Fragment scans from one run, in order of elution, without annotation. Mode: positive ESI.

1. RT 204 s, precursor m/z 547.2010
strong (>30%): 77.982 133.101 135.047 163.067 170.981 267.158 344.134 371.145 451.247 543.821

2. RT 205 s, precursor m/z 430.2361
strong (>30%): 99.046 123.046 123.115 201.903 243.118 279.065 291.098 297.099 359.209 428.290

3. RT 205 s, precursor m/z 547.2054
strong (>30%): 209.119 269.160 280.146 304.180 357.129 410.191 425.147 544.749 545.199 545.274

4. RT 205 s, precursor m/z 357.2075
strong (>30%): 355.176 357.210
medium (5-30%): 104.953 131.086 202.109 251.166 292.080 302.997 348.089 355.270

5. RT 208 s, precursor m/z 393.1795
strong (>30%): 159.121 167.069 168.058 184.082 264.137 280.193 329.185 331.195 379.119 391.214

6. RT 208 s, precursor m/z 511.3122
strong (>30%): 267.155
medium (5-30%): 137.061 139.040 143.108 150.126 159.038 219.827 265.144 268.158 509.168

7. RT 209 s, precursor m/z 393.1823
strong (>30%): 393.187
medium (5-30%): 167.051 179.846 206.151 211.095 212.103 264.138 309.098 329.177 347.176

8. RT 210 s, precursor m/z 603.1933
strong (>30%): 89.926 155.066 181.049 267.149 287.051 307.155 309.164 339.201 407.202 493.314

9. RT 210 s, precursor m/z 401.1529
strong (>30%): 159.079 167.071 217.090 221.154 251.106 272.149 353.128 371.149 383.152 384.154

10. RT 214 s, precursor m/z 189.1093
strong (>30%): 107.084 110.983 125.096 143.111 171.101
medium (5-30%): 121.098 146.866 147.047 173.112 175.052

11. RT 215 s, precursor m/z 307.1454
strong (>30%): 162.057 191.195 197.933 235.104 249.109 249.139 275.037 276.081 289.143 305.137

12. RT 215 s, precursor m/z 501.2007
strong (>30%): 118.937 202.824 209.050 255.137 293.218 331.102 405.661 499.193 499.251 499.261

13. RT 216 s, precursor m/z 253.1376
strong (>30%): 253.142
medium (5-30%): 105.069 151.076 167.146 177.104 205.083 219.211 229.999 235.132 246.132

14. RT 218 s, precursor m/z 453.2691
strong (>30%): 153.056 183.116 231.050 265.148 349.103 354.089 395.198 437.186 439.673 451.240

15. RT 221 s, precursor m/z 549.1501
strong (>30%): 161.058 252.147 549.157
medium (5-30%): 142.027 355.116 513.276 517.655 520.130 526.975 539.860

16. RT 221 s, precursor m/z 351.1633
strong (>30%): 133.101 191.112 194.231 217.074 222.105 241.934 251.129 263.922 313.103 349.208

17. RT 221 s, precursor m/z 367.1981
strong (>30%): 365.139 365.195
medium (5-30%): 139.010 189.126 277.166 309.168 351.197 357.111 360.156 365.692

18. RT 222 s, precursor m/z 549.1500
strong (>30%): 337.104 549.157
medium (5-30%): 269.134 285.078 312.259 327.176 331.221 338.106 406.094 547.160

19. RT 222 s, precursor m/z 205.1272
strong (>30%): 103.897 184.069 185.066 198.081
medium (5-30%): 165.145

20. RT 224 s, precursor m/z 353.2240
strong (>30%): 171.111 198.045 231.163 237.105 238.731 267.022 280.066 351.137 351.175 353.228

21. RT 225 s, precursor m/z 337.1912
strong (>30%): 142.065 163.047 187.863 197.051 208.894 230.071 283.072 317.145 319.158 335.179

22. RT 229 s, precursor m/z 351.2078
strong (>30%): 157.149 167.107 239.070 250.085 281.831 290.033 292.230 318.103 349.168 349.197

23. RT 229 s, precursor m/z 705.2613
strong (>30%): 181.049 343.100 367.224
medium (5-30%): 107.847 153.182 197.071 351.176 403.131 453.270 537.121

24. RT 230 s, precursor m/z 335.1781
strong (>30%): 335.182
medium (5-30%): 119.084 165.130 184.964 189.104 223.096 277.216 280.070 325.651 333.165

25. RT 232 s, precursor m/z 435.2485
strong (>30%): 145.075 167.064 234.086 273.030 341.349 415.205 417.215 427.169 433.246 435.246

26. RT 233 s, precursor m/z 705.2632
strong (>30%): 181.048 343.101
medium (5-30%): 125.021 174.976 183.057 199.057 334.227 344.105 545.605 703.258

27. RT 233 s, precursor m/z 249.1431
strong (>30%): 121.063 143.054 194.079 194.132 216.049 219.096 230.002 238.971 247.094 247.132

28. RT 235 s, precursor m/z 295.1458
strong (>30%): 167.146 179.067 185.039 193.093 195.078 200.097 213.110 276.167 293.168 295.150

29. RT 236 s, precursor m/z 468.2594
strong (>30%): 139.042 148.053 295.201 310.152 379.096 409.257 465.243 466.213 466.251 468.265

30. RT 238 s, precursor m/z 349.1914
strong (>30%): 151.068 168.071 177.162 226.113 227.116 250.154 251.124 315.206 347.180 347.209

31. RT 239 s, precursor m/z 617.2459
strong (>30%): 296.931 363.712 365.205 366.123 617.255
medium (5-30%): 337.100 364.103 529.638 532.730 545.838

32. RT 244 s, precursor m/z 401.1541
strong (>30%): 182.076 191.085 217.091 247.094 268.131 351.136 383.155 391.154 399.195 401.159

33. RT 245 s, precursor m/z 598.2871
strong (>30%): 109.856 180.041 227.081 279.115 370.175 434.233 492.139 495.288 519.128 553.664

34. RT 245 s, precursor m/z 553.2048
strong (>30%): 135.052 138.066 151.044 161.060 339.150 352.160 441.162 481.149 551.274 551.316

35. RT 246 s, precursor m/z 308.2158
strong (>30%): 291.162 308.220
medium (5-30%): 97.102 105.070 121.107 147.067 169.102 201.124 225.100 289.932

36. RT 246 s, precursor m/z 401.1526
strong (>30%): 107.059 167.994 217.084 220.179 358.082 365.902 383.142 383.172 399.200 401.155

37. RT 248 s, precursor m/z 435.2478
strong (>30%): 115.047 136.083 209.082 267.097 395.234 396.141 416.285 425.156 433.259 433.694

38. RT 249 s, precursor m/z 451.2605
strong (>30%): 265.145 295.104 449.250 451.266
medium (5-30%): 138.058 223.103 280.900 411.184 415.226 435.267

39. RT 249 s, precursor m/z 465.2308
strong (>30%): 146.071 265.145 323.135 357.133 367.167 420.902 427.276 445.234 463.120 463.248

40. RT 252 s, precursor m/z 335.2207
strong (>30%): 123.847 140.046 145.101 149.064 168.112 304.135 315.125 319.226 333.158 333.202

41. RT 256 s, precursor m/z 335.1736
strong (>30%): 123.082 137.029 143.082 201.217 227.113 253.207 262.756 274.073 290.165 333.170

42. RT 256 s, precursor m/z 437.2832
strong (>30%): 123.044 150.070 167.079 217.129 321.088 339.098 435.196 435.265 437.284
medium (5-30%): 399.125

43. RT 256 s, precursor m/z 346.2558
strong (>30%): 111.046 143.025 182.138 184.001 294.238 311.216 319.140 321.102 322.667 338.146

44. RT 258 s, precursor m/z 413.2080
strong (>30%): 160.122 166.126 191.077 207.106 209.084 226.143 284.162 361.207 378.267 382.144

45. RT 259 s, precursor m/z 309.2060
strong (>30%): 157.139 195.073 209.159 241.182 271.136 280.120 289.186 307.153 307.260 309.205

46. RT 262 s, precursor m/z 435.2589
strong (>30%): 160.104 169.112 205.129 281.133 299.116 319.193 320.151 338.201 433.211 433.258

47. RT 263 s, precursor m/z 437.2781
strong (>30%): 185.091 281.116 393.242 427.115 435.239 435.266
medium (5-30%): 133.021 202.234 207.105 306.148

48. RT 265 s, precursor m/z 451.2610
strong (>30%): 433.259 449.252 451.265
medium (5-30%): 139.078 178.099 249.160 263.030 302.111 359.126 413.249

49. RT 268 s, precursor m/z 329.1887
strong (>30%): 149.059 169.115 227.059 261.107 281.163 286.124 297.163 309.153 311.229 312.086

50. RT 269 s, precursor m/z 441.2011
strong (>30%): 197.074 221.077 262.123 314.121 325.188 326.143 339.116 369.166 409.127 432.144

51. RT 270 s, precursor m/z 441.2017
strong (>30%): 227.122 245.124 258.066 351.189 386.139 420.866 424.114 427.177 430.730 439.282

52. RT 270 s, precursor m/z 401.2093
strong (>30%): 92.007 105.036 134.012 227.129 234.122 243.118 277.103 299.161 347.250 363.253

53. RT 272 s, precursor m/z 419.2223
strong (>30%): 227.124 245.135 401.216
medium (5-30%): 226.218 227.153 233.109 383.208 387.241 402.221 409.269

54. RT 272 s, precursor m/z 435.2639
strong (>30%): 278.148 433.255 435.268
medium (5-30%): 187.070 224.100 245.135 261.109 314.158 359.232 401.234

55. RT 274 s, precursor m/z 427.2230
strong (>30%): 239.064 279.065 280.153 286.128 305.292 313.079 315.132 425.203 425.252 425.293

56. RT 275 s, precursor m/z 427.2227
strong (>30%): 125.061 145.062 166.064 209.047 227.140 251.162 261.105 279.793 425.208 425.243

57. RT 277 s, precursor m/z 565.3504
strong (>30%): 193.048 245.139 313.127 338.113 367.113 449.215 527.363 531.172 563.291 563.349

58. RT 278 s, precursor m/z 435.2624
strong (>30%): 433.228 435.269
medium (5-30%): 188.149 230.135 251.118 328.181 349.166 417.861 425.714 433.249

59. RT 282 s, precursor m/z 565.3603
strong (>30%): 251.096 337.109 351.204 552.872 563.314 563.349 565.366
medium (5-30%): 151.027 337.210 358.131

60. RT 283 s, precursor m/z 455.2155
strong (>30%): 97.116 109.064 130.047 239.130 256.174 266.132 267.151 336.198 441.454 453.243

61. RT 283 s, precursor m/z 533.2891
strong (>30%): 125.057 224.136 226.119 261.105 305.174 335.186 417.223 433.221 441.124 531.280

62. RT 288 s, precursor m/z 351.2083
strong (>30%): 351.214
medium (5-30%): 123.088 209.185 217.103 217.772 265.710 280.017 331.195 333.227 349.156

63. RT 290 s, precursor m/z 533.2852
strong (>30%): 205.029 235.129 266.151 291.190 333.230 363.989 454.530 491.154 521.902 531.293

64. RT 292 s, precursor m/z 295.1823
strong (>30%): 126.072 191.077 255.067 258.098 265.226 276.084 293.132 293.177 293.204 293.248

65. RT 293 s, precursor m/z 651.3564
strong (>30%): 308.189 337.105 338.102 365.133 651.355
medium (5-30%): 151.070 305.149 333.205 365.168 651.363

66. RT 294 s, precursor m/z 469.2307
strong (>30%): 99.050 128.057 143.111 205.129 220.956 231.129 269.108 401.192 464.882 467.241

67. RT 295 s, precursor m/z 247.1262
strong (>30%): 81.111 101.004 135.051 178.080 191.911 231.156 232.080 238.101 245.158

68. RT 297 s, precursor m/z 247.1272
strong (>30%): 135.056 247.129
medium (5-30%): 125.093 187.092 198.106 204.090 204.967 206.094 213.156 245.121

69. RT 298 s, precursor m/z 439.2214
strong (>30%): 141.092 164.083 236.137 283.146 319.236 402.269 411.099 436.275 437.252 437.299

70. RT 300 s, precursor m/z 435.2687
strong (>30%): 433.214 433.255 435.270
medium (5-30%): 146.064 179.096 229.155 260.223 315.146 368.166 430.243

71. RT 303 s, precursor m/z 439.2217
strong (>30%): 439.228
medium (5-30%): 151.037 158.935 231.156 283.179 297.006 312.171 379.190 437.192 437.254

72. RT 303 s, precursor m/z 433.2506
strong (>30%): 125.101 143.023 190.129 209.223 309.213 335.181 362.672 417.257 431.243 433.256

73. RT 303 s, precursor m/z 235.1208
strong (>30%): 233.079
medium (5-30%): 135.058 171.974 192.096 211.066 211.992 214.105 215.075 233.143 233.225

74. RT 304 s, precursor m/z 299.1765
strong (>30%): 111.002 155.144 198.140 213.093 213.183 231.929 272.274 284.263 295.140 297.241

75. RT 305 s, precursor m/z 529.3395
strong (>30%): 91.060 200.067 211.063 217.159 261.113 297.233 350.205 351.189 351.249 527.320

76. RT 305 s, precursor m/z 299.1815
strong (>30%): 139.031 151.047 221.092 230.987 239.236 245.183 258.111 279.205 297.170 299.184

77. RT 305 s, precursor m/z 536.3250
strong (>30%): 167.144 180.979 249.176 267.116 298.095 356.164 419.228 463.891 518.327 519.304

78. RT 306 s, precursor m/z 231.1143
strong (>30%): 101.949 149.096 193.090 195.142 213.145 229.061 229.082 229.218

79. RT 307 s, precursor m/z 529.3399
strong (>30%): 245.136 337.072 365.136 427.177 427.226 471.004 482.149 485.322 508.328 515.280

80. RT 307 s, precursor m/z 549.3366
strong (>30%): 113.055 259.215 335.186 336.180 347.183 383.203 401.227 479.225 547.282 547.362

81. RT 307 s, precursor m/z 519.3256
strong (>30%): 233.073 290.148 316.082 321.206 328.192 422.210 467.688 517.279 517.297 519.325

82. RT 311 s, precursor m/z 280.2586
strong (>30%): 203.184 280.263
medium (5-30%): 95.085 111.075 123.115 161.907 200.915 209.107 237.175 247.163

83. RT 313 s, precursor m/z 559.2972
strong (>30%): 149.094 154.070 273.040 295.194 349.189 367.159 373.763 398.223 475.681 529.116

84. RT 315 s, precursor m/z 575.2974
strong (>30%): 154.100 363.219 369.193 387.204 388.212 401.218 409.233 539.288 557.288 558.300

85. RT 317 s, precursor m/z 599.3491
strong (>30%): 596.346 597.290 597.359
medium (5-30%): 137.127 189.150 319.179 417.072 423.249 564.311 586.207

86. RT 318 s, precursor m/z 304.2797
strong (>30%): 110.104 116.936 268.267 270.261 286.278 287.266 287.292 287.318 288.152
medium (5-30%): 191.184

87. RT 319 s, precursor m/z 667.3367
strong (>30%): 268.158 326.266 337.111 341.198 365.137 435.286 510.230 664.306 667.333
medium (5-30%): 551.315

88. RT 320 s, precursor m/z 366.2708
strong (>30%): 110.071 173.054 180.955 207.063 213.174 229.070 271.142 346.094 348.264 364.665

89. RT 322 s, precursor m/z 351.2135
strong (>30%): 145.103 211.000 219.001 275.099 291.190 295.280 309.181 336.103 349.222 351.210

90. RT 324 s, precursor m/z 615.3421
strong (>30%): 278.168 315.089 519.845 611.387 612.320 613.290
medium (5-30%): 223.106 369.217 436.799 595.357

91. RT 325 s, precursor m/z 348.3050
strong (>30%): 157.187 161.131 195.070 237.151 266.262 284.101 312.284 312.312 313.294 330.299

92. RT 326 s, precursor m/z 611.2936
strong (>30%): 611.302
medium (5-30%): 125.095 265.104 271.048 305.167 439.182 502.240 579.346 609.291 609.340

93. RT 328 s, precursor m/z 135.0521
strong (>30%): 135.052
medium (5-30%): 95.046 111.243

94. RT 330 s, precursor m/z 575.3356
strong (>30%): 227.132 245.129 369.232 387.234 415.229 416.239 539.316 539.330 556.364 557.333

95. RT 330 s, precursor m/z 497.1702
strong (>30%): 497.174
medium (5-30%): 108.040 123.086 177.124 201.115 295.369 443.933 485.288 494.326 495.340

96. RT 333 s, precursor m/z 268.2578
strong (>30%): 127.117 229.206 243.229 249.122 250.239 251.190 251.266 252.198 268.261
medium (5-30%): 266.248

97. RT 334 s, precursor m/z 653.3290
strong (>30%): 201.103 337.103 340.288 341.161 554.613 651.379
medium (5-30%): 195.109 351.110 514.069 649.349

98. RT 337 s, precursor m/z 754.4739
strong (>30%): 437.192
medium (5-30%): 337.228 438.198 439.203
weak (<5%): 119.059 133.101 166.945 186.999 431.268 585.240

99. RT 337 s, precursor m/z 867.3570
strong (>30%): 453.166
medium (5-30%): 177.051 226.152 263.001 365.125 438.207 454.178 455.159 477.084 867.367

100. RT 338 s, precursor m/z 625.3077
strong (>30%): 131.082 181.799 237.092 279.125 318.309 382.132 466.239 608.368 622.363 623.333

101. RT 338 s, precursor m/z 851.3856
strong (>30%): 437.192
medium (5-30%): 238.175 436.874 437.247 437.273 438.208 439.194 644.238 774.566 808.407

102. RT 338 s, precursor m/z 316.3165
strong (>30%): 316.320
medium (5-30%): 105.030 108.091 221.101 255.283 282.273 297.150 300.290 301.293 314.190

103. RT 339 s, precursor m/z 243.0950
strong (>30%): 113.098 169.037 201.090 226.152 234.116 243.099
medium (5-30%): 121.102 152.926 184.074

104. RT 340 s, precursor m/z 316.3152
strong (>30%): 149.057 151.007 161.128 195.084 264.271 275.958 277.226 279.234 314.268 314.658

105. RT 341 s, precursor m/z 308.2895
strong (>30%): 308.291
medium (5-30%): 132.079 193.121 210.116 210.974 223.142 231.172 273.274 286.152 291.272

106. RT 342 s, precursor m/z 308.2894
strong (>30%): 99.079 109.097 115.056 121.107 154.090 194.892 195.106 245.196 268.041 280.087

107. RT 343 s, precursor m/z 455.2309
strong (>30%): 121.100 163.034 243.146 369.175 392.134 410.308 413.265 453.170 453.232 453.329

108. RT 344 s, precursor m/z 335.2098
strong (>30%): 136.859 163.151 238.117 245.133 306.894 316.154 333.198
medium (5-30%): 169.105 317.220 325.066

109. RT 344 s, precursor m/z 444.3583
strong (>30%): 111.077 125.052 247.063 285.146 290.009 397.195 398.736 407.262 428.280 437.186

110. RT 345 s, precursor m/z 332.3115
strong (>30%): 296.294 314.302
medium (5-30%): 95.087 108.079 137.132 149.064 195.095 253.157 287.891 315.322

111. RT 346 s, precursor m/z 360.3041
strong (>30%): 360.307
medium (5-30%): 77.880 125.868 132.102 148.923 163.074 256.234 262.111 336.771 343.234

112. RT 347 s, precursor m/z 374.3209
strong (>30%): 253.255 255.230 256.236 261.116 306.946 313.184 316.660 325.217 356.186 356.712

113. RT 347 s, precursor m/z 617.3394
strong (>30%): 282.280 300.288 319.197 429.252 599.345 615.376
medium (5-30%): 227.133 305.153 441.299 462.238

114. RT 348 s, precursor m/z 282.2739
strong (>30%): 282.277
medium (5-30%): 149.137 192.193 214.851 238.993 249.053 249.097 264.270 264.297 265.269

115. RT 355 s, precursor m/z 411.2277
strong (>30%): 116.072 135.116 140.086 142.937 169.123 266.216 342.111 343.128 409.265 409.297

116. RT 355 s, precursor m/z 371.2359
strong (>30%): 76.010 125.099 161.063 227.128 255.232 261.112 311.125 345.214 353.195 369.344

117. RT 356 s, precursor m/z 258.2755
strong (>30%): 258.278
medium (5-30%): 104.080 240.265 256.300
weak (<5%): 93.955 145.024 180.035 203.181 225.049 255.817

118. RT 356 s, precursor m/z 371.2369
strong (>30%): 371.241
medium (5-30%): 125.090 147.081 229.122 261.145 264.145 313.188 353.236 368.296 369.348

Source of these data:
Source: Homo sapiens
Acquired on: maXis
This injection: material: skin swab; method: electrospray ionization (positive), C18 reverse phase, maXis Impact; clinical group: healthy; extract: ethanol-water (1:1)
Project: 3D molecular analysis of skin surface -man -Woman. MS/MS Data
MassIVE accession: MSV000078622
